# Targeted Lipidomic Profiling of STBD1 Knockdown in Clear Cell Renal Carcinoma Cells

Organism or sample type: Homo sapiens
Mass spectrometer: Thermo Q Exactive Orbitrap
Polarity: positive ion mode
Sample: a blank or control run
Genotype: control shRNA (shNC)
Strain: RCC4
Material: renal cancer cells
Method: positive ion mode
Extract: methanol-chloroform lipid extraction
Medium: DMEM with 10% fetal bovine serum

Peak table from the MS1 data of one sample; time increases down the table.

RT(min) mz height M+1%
0.75 338.3417 4.1e5 -
0.75 239.2247 2.1e5 -
0.77 265.1116 5.6e5 -
0.77 243.1829 5.0e5 -
0.77 388.2540 4.4e5 -
0.77 432.2806 4.4e5 -
0.77 357.0880 4.3e5 -
0.77 241.1544 3.7e5 -
0.77 218.1386 3.6e5 -
0.77 476.3070 3.5e5 -
0.77 564.3593 2.8e5 -
0.77 344.2281 2.1e5 -
0.77 283.1751 2.0e5 -
0.77 327.2011 1.8e5 -
0.80 420.8851 6.0e5 -
0.80 221.0184 5.7e5 -
0.80 289.0406 4.0e5 -
0.80 261.1309 3.9e5 -
0.80 316.2119 3.6e5 -
0.80 239.1487 7.7e4 -
0.82 300.0043 5.1e5 -
0.82 212.1182 5.1e5 -
0.82 243.1202 2.6e5 -
0.84 231.0991 6.0e5 -
0.84 257.1358 3.8e5 -
0.84 223.1538 1.6e5 -
0.87 226.1799 4.5e5 -
0.87 308.0908 2.9e5 -
0.87 288.2531 1.8e5 -
0.87 250.1776 1.3e5 -
1.19 478.4103 1.2e5 -
1.22 288.2531 3.7e5 -
1.22 428.3138 3.2e5 -
1.22 456.3657 2.7e5 -
1.22 752.5153 1.0e5 -
1.25 256.2995 2.4e5 -
1.27 384.2870 3.4e5 23
1.27 633.5712 2.7e5 -
1.27 611.5896 2.5e5 -
1.27 655.3153 1.9e5 36
1.27 301.3081 1.6e5 -
1.27 500.2779 1.4e5 -
1.27 616.4634 9.7e4 -
1.29 302.2820 3.5e5 -
1.29 272.2944 3.3e5 -
1.29 284.2946 2.3e5 -
1.29 572.4363 1.5e5 -
1.29 404.3372 1.4e5 -
1.29 664.4619 1.4e5 -
1.29 422.3033 1.4e5 -
1.29 358.3678 1.2e5 -
1.29 270.2783 1.2e5 -
1.29 372.3472 1.0e5 -
1.29 355.2838 9.9e4 -
1.29 345.3163 9.3e4 -
1.29 334.2141 7.3e4 -
1.32 372.3105 1.4e5 -
1.32 576.4109 1.2e5 -
1.32 468.3087 1.1e5 -
1.32 672.4833 1.1e5 -
1.32 296.2579 1.0e5 -
1.32 267.1717 9.1e4 -
1.32 488.3583 9.0e4 -
1.32 478.3880 7.9e4 -
1.32 267.1953 6.3e4 -
1.35 328.3208 2.9e5 -
1.35 526.2932 1.9e5 -
1.35 528.4108 1.8e5 -
1.35 568.3400 1.5e5 -
1.35 352.3209 9.3e4 -
1.35 408.2870 8.8e4 -
1.35 502.3477 7.5e4 -
1.35 480.3348 7.1e4 -
1.35 458.3219 4.9e4 -
1.37 494.3241 1.8e5 28
1.37 484.3845 1.5e5 -
1.37 766.5312 1.4e5 38
1.37 810.5572 1.1e5 -
1.37 313.2735 7.9e4 -
1.37 444.3322 6.8e4 -
1.37 569.2511 5.2e4 -
1.40 228.2685 5.8e5 -
1.40 564.2959 2.7e5 38
1.40 547.2694 2.3e5 34
1.40 214.2528 1.6e5 -
1.40 585.2253 1.4e5 36
1.40 544.3400 1.4e5 -
1.40 501.4991 1.3e5 33
1.40 344.3158 1.2e5 -
1.40 554.2884 8.6e4 -
1.40 360.3470 8.1e4 -
1.40 806.5834 6.7e4 -
1.40 763.5613 4.6e4 -
1.40 279.1589 2.8e4 -
1.42 316.3209 3.1e5 18
1.42 674.5054 1.9e5 35
1.42 502.2929 1.9e5 27
1.42 722.5053 1.4e5 45
1.42 339.2895 1.1e5 22
1.42 328.3572 8.4e4 -
1.42 392.3134 8.4e4 -
1.42 398.3266 7.3e4 -
1.42 523.4817 5.1e4 -
1.42 648.3894 5.0e4 -
1.42 606.3436 4.9e4 -
1.42 634.3741 4.8e4 -
1.42 358.3315 4.1e4 -
1.42 379.3055 3.3e4 -
1.42 374.3265 3.1e4 -
1.42 592.3281 2.9e4 -
1.42 217.1046 2.8e4 -
1.42 212.2372 2.7e4 -
1.42 228.1049 2.4e4 -
1.45 339.2083 5.6e5 21
1.45 718.5313 1.5e5 40
1.45 520.3401 1.2e5 -
1.45 426.3128 1.2e5 -
1.45 442.3891 1.2e5 31
1.45 394.3292 6.8e4 39
1.45 335.2790 3.0e4 -
1.45 253.1796 2.4e4 -
1.45 536.8918 2.3e4 -
1.48 398.3629 4.9e5 26
1.48 390.3366 2.9e5 37
1.48 586.4528 2.7e5 36
1.48 440.3289 2.6e5 34
1.48 530.2882 1.3e5 34
1.48 528.3092 7.4e4 31
1.48 448.3378 6.5e4 61
1.48 283.1458 5.1e4 -
1.48 383.0704 4.8e4 -
1.48 524.2986 4.1e4 -
1.48 288.1992 2.9e4 -
1.48 605.3226 2.8e4 -
1.48 324.2510 2.6e4 -
1.48 348.2879 2.6e4 -
1.51 542.4267 2.9e5 32
1.51 630.4791 2.5e5 32
1.51 590.4267 1.8e5 35
1.51 634.4530 1.8e5 38
1.51 678.4787 1.5e5 43
1.51 258.2427 1.3e5 -
1.51 570.3561 1.1e5 31
1.51 420.3448 1.1e5 24
1.51 470.3507 7.4e4 46
1.51 878.6408 7.3e4 32
1.51 492.3641 5.0e4 59
1.51 320.2560 4.8e4 -
1.51 425.2145 3.9e4 -
1.51 336.2298 3.8e4 -
1.51 922.6671 3.5e4 -
1.51 441.1892 3.5e4 -
1.51 478.2931 3.0e4 -
1.51 482.3820 2.9e4 -
1.51 558.4034 2.4e4 -
1.51 865.6283 2.3e4 -
1.51 573.4086 2.2e4 -
1.53 482.3244 2.3e5 25
1.53 546.4005 1.5e5 37
1.53 506.4417 3.7e4 35
1.53 664.4295 2.7e4 -
1.53 511.3037 2.5e4 -
1.53 424.3422 2.4e4 -
1.56 256.2633 4.6e5 18
1.56 498.4002 2.6e5 27
1.56 834.6151 1.1e5 49
1.56 513.4197 7.6e4 -
1.56 556.3040 5.8e4 -
1.56 508.3402 3.8e4 -
1.56 493.2932 3.4e4 -
1.56 748.5688 3.0e4 -
1.56 540.4473 2.8e4 -
1.59 790.5892 2.2e5 38
1.59 502.3739 1.8e5 25
1.59 484.3975 7.5e4 28
1.59 469.3932 6.6e4 -
1.59 342.3364 5.4e4 -
1.61 282.2791 3.7e5 21
1.61 462.4154 2.8e5 27
1.61 454.3740 2.1e5 24
1.61 546.3563 8.3e4 -
1.61 820.6003 7.4e4 -
1.61 714.4941 6.6e4 -
1.61 393.3209 4.5e4 -
1.61 456.3452 4.0e4 -
1.61 357.2614 3.6e4 -
1.61 520.4337 3.3e4 -
1.61 463.8447 3.3e4 -
1.61 394.3528 2.5e4 -
1.64 440.3711 5.9e5 35
1.64 746.5629 3.8e5 35
1.64 732.5471 2.0e5 27
1.64 318.3155 1.8e5 33
1.64 410.3478 1.2e5 -
1.64 458.3475 1.2e5 -
1.64 412.3187 8.8e4 34
1.64 515.3837 5.8e4 -
1.64 349.2946 5.5e4 -
1.64 374.3382 5.1e4 -
1.64 350.3053 3.7e4 -
